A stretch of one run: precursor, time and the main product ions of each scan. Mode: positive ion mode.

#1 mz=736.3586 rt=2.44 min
129.0692 ... 9,
197.1107 ... 8,
199.0919 ... 8,
214.1080 ... 8,
215.1203 ... 7,
258.1012 ... 8,
266.0960 ... 7,
276.0991 ... 6,
302.1212 ... 7,
304.1391 ... 6,
315.1231 ... 7,
322.8671 ... 7,
330.1847 ... 7,
362.1979 ... 8,
370.7952 ... 6,
396.1744 ... 6,
412.1830 ... 6,
439.6736 ... 7,
462.9502 ... 7,
473.1776 ... 7,
488.1710 ... 7,
497.1717 ... 7,
507.2667 ... 12,
526.2140 ... 7,
526.3417 ... 11,
541.2639 ... 6,
593.3144 ... 6,
650.2049 ... 6,
663.3334 ... 7,
672.8081 ... 9,
699.3099 ... 7,
727.3694 ... 9,
729.8371 ... 6,
733.3060 ... 7,
733.3630 ... 10,
736.3610 ... 100

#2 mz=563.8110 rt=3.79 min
86.0584 ... 85,
113.0346 ... 39,
118.0527 ... 41,
132.0714 ... 28,
159.0739 ... 30,
170.0346 ... 40,
173.1032 ... 61,
183.0872 ... 28,
190.0351 ... 30,
197.1082 ... 32,
201.1026 ... 74,
211.0833 ... 38,
215.1190 ... 57,
225.1102 ... 41,
229.1362 ... 40,
254.1411 ... 32,
263.1192 ... 38,
284.1447 ... 58,
295.1348 ... 39,
302.1628 ... 51,
312.1437 ... 100,
351.6979 ... 63,
379.2208 ... 62,
380.2127 ... 32,
390.2260 ... 29,
397.2312 ... 56,
398.2546 ... 36,
399.2272 ... 35,
401.2197 ... 34,
407.2214 ... 30,
408.2243 ... 40,
425.2281 ... 46,
449.2296 ... 42,
450.2283 ... 32,
471.2468 ... 36,
557.3083 ... 33

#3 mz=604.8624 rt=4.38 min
86.0580 ... 25,
109.1390 ... 13,
120.0481 ... 13,
136.0520 ... 16,
165.0751 ... 12,
175.1434 ... 12,
181.0751 ... 12,
183.1315 ... 17,
185.1821 ... 12,
200.1170 ... 12,
203.8184 ... 12,
212.9126 ... 14,
228.1150 ... 21,
228.1899 ... 12,
229.1364 ... 100,
245.0815 ... 13,
257.1277 ... 13,
257.1501 ... 12,
282.2039 ... 12,
301.8238 ... 12,
356.2068 ... 12,
357.1611 ... 17,
383.1187 ... 12,
392.1916 ... 12,
398.2272 ... 30,
400.2283 ... 12,
409.2671 ... 13,
442.2639 ... 17,
466.2919 ... 13,
483.3221 ... 13,
496.2497 ... 13,
511.3192 ... 14,
527.2629 ... 24,
539.3089 ... 12,
586.6505 ... 13,
596.4073 ... 15

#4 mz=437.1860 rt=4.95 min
105.0340 ... 10,
110.0405 ... 13,
119.0533 ... 17,
120.0537 ... 23,
153.0359 ... 12,
160.0131 ... 12,
162.0265 ... 15,
164.9041 ... 15,
185.0822 ... 9,
194.9755 ... 9,
197.1079 ... 11,
198.8395 ... 9,
222.9736 ... 14,
232.0627 ... 12,
244.8577 ... 11,
252.7917 ... 13,
253.0478 ... 16,
261.9804 ... 10,
267.0894 ... 10,
274.9837 ... 8,
277.2797 ... 12,
278.1477 ... 12,
290.9746 ... 15,
292.0744 ... 10,
293.1146 ... 9,
303.1045 ... 24,
321.1267 ... 10,
338.0897 ... 10,
343.2070 ... 10,
350.1660 ... 10,
354.1690 ... 15,
379.9466 ... 9,
409.9917 ... 12,
420.2186 ... 11,
435.2786 ... 13,
437.1856 ... 100

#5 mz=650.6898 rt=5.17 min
104.0722 ... 22,
118.0588 ... 10,
120.0482 ... 15,
215.1237 ... 9,
219.1309 ... 8,
231.0733 ... 9,
233.1481 ... 8,
237.0822 ... 7,
240.0686 ... 10,
254.0323 ... 9,
265.1353 ... 11,
266.1447 ... 9,
299.1670 ... 10,
325.1753 ... 8,
327.2471 ... 10,
337.0937 ... 100,
338.0883 ... 9,
352.1523 ... 9,
376.1932 ... 9,
376.3320 ... 10,
408.2264 ... 8,
421.2665 ... 9,
436.2202 ... 8,
437.1824 ... 17,
437.2360 ... 15,
438.1822 ... 15,
448.7572 ... 9,
457.2248 ... 17,
503.7357 ... 8,
516.3041 ... 10,
517.3079 ... 14,
527.1036 ... 8,
551.1273 ... 10,
557.1968 ... 9,
563.8140 ... 10,
569.0468 ... 8

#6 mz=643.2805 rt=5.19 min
82.0362 ... 8,
86.0618 ... 8,
105.0355 ... 11,
108.9980 ... 5,
109.0730 ... 7,
113.0268 ... 5,
120.9295 ... 6,
129.0266 ... 10,
129.0695 ... 6,
136.0445 ... 6,
162.0493 ... 7,
184.8470 ... 5,
199.1240 ... 7,
203.1579 ... 8,
215.0038 ... 6,
219.0986 ... 7,
229.1252 ... 5,
231.0825 ... 8,
282.2143 ... 7,
283.0041 ... 100,
283.1134 ... 5,
284.0056 ... 22,
285.0022 ... 6,
286.9743 ... 17,
289.0754 ... 5,
301.0150 ... 7,
313.2592 ... 10,
348.1712 ... 5,
361.2607 ... 31,
362.2639 ... 10,
392.2158 ... 5,
437.1801 ... 15,
437.2489 ... 6,
493.1685 ... 5,
641.2861 ... 6,
643.2762 ... 22

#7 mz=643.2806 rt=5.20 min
91.0184 ... 5,
92.0249 ... 6,
95.0483 ... 7,
97.0283 ... 5,
99.0465 ... 5,
107.0532 ... 6,
109.0312 ... 5,
109.0707 ... 5,
110.0719 ... 6,
119.0545 ... 5,
120.0542 ... 6,
129.0245 ... 5,
132.8354 ... 5,
143.0816 ... 5,
149.1113 ... 5,
203.1546 ... 5,
204.0345 ... 6,
222.8788 ... 5,
264.9845 ... 5,
275.0993 ... 8,
279.0439 ... 6,
282.1743 ... 5,
282.7992 ... 5,
283.0040 ... 100,
284.0073 ... 10,
284.0685 ... 5,
286.9749 ... 16,
306.9890 ... 5,
313.2628 ... 6,
361.2623 ... 24,
362.2684 ... 10,
362.9970 ... 5,
391.1929 ... 5,
437.1820 ... 14,
463.2119 ... 5,
643.2838 ... 19

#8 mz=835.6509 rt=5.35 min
104.0727 ... 18,
120.0281 ... 6,
124.9731 ... 7,
146.9547 ... 5,
172.8672 ... 6,
184.0497 ... 100,
185.0688 ... 6,
210.1024 ... 6,
263.2242 ... 7,
316.3269 ... 6,
318.7369 ... 6,
402.1881 ... 5,
407.2593 ... 6,
422.8719 ... 6,
424.3736 ... 6,
450.3045 ... 6,
483.2375 ... 8,
485.2542 ... 8,
500.2753 ... 6,
502.3183 ... 6,
520.3331 ... 64,
521.3423 ... 22,
522.3393 ... 10,
542.3154 ... 10,
543.3109 ... 5,
544.3143 ... 6,
566.3127 ... 9,
566.3758 ... 6,
567.3384 ... 6,
568.3367 ... 6,
601.3314 ... 5,
649.6024 ... 6,
669.4406 ... 6,
688.2467 ... 5,
693.2520 ... 5,
833.6047 ... 5

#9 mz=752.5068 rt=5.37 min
86.0599 ... 7,
98.0653 ... 7,
104.0727 ... 14,
119.8322 ... 8,
129.0244 ... 7,
129.0673 ... 7,
151.1185 ... 7,
175.1226 ... 8,
184.0486 ... 23,
203.0927 ... 7,
210.0966 ... 7,
217.1372 ... 12,
220.0620 ... 7,
303.1000 ... 7,
312.1096 ... 7,
323.2027 ... 7,
337.0927 ... 72,
338.0941 ... 27,
338.2917 ... 54,
340.1351 ... 9,
361.2584 ... 13,
382.2792 ... 8,
383.2632 ... 7,
388.2767 ... 8,
390.3007 ... 7,
395.2808 ... 7,
418.2975 ... 7,
419.3105 ... 7,
437.1846 ... 100,
438.1888 ... 33,
483.2390 ... 10,
542.3169 ... 8,
543.3212 ... 7,
567.3270 ... 9,
613.5345 ... 7,
635.4227 ... 7

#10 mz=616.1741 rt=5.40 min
75.0595 ... 10,
86.0636 ... 10,
104.0702 ... 10,
120.0476 ... 11,
146.9533 ... 9,
154.9878 ... 17,
175.1173 ... 13,
187.9796 ... 13,
195.2422 ... 13,
203.1238 ... 12,
255.0918 ... 13,
263.1112 ... 11,
270.9666 ... 12,
282.2677 ... 14,
283.0064 ... 12,
286.9700 ... 20,
302.2906 ... 25,
337.2630 ... 14,
338.2751 ... 13,
339.2764 ... 29,
343.1740 ... 11,
410.3220 ... 10,
427.4710 ... 13,
437.1892 ... 15,
444.2501 ... 11,
484.2473 ... 12,
511.2192 ... 12,
541.1393 ... 12,
556.2824 ... 11,
557.1547 ... 40,
557.2252 ... 10,
558.1575 ... 19,
558.8360 ... 15,
600.5466 ... 10,
614.1755 ... 17,
616.1726 ... 100

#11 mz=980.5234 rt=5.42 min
97.9845 ... 7,
104.0739 ... 15,
146.9532 ... 6,
184.0464 ... 6,
230.1071 ... 7,
287.0708 ... 7,
326.2695 ... 6,
361.2655 ... 7,
364.2665 ... 7,
387.2685 ... 6,
387.2938 ... 10,
413.1978 ... 7,
437.1938 ... 10,
439.1942 ... 6,
466.2237 ... 6,
471.2292 ... 7,
507.1232 ... 6,
507.2454 ... 20,
507.2934 ... 7,
508.2403 ... 10,
509.2541 ... 8,
520.3430 ... 10,
528.3044 ... 8,
542.3120 ... 23,
543.3102 ... 7,
566.3175 ... 100,
566.4149 ... 6,
567.3152 ... 31,
568.3114 ... 9,
570.2755 ... 8,
570.3324 ... 7,
571.2870 ... 10,
616.2858 ... 6,
756.4766 ... 6,
807.1851 ... 6,
922.0089 ... 9

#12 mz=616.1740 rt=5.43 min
57.9284 ... 13,
95.0462 ... 11,
107.0551 ... 13,
111.0838 ... 14,
136.0467 ... 10,
148.0035 ... 11,
178.9610 ... 15,
184.1231 ... 10,
198.9488 ... 19,
202.0624 ... 13,
243.1433 ... 11,
247.2213 ... 12,
248.1600 ... 14,
286.9495 ... 12,
286.9748 ... 11,
289.1427 ... 15,
294.1403 ... 14,
295.3041 ... 15,
301.9448 ... 11,
302.3011 ... 11,
313.2707 ... 11,
339.2757 ... 100,
340.2803 ... 18,
341.2987 ... 10,
358.2887 ... 12,
437.1817 ... 16,
473.2044 ... 12,
511.2164 ... 12,
527.2130 ... 13,
557.1591 ... 54,
558.1546 ... 16,
614.1705 ... 20,
614.2148 ... 11,
614.2543 ... 13,
614.2986 ... 10,
616.1696 ... 94

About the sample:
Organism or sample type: Homo sapiens
Instrument: maXis
Run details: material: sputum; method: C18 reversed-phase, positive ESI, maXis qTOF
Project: Cross Sectional CF Sputum Samples
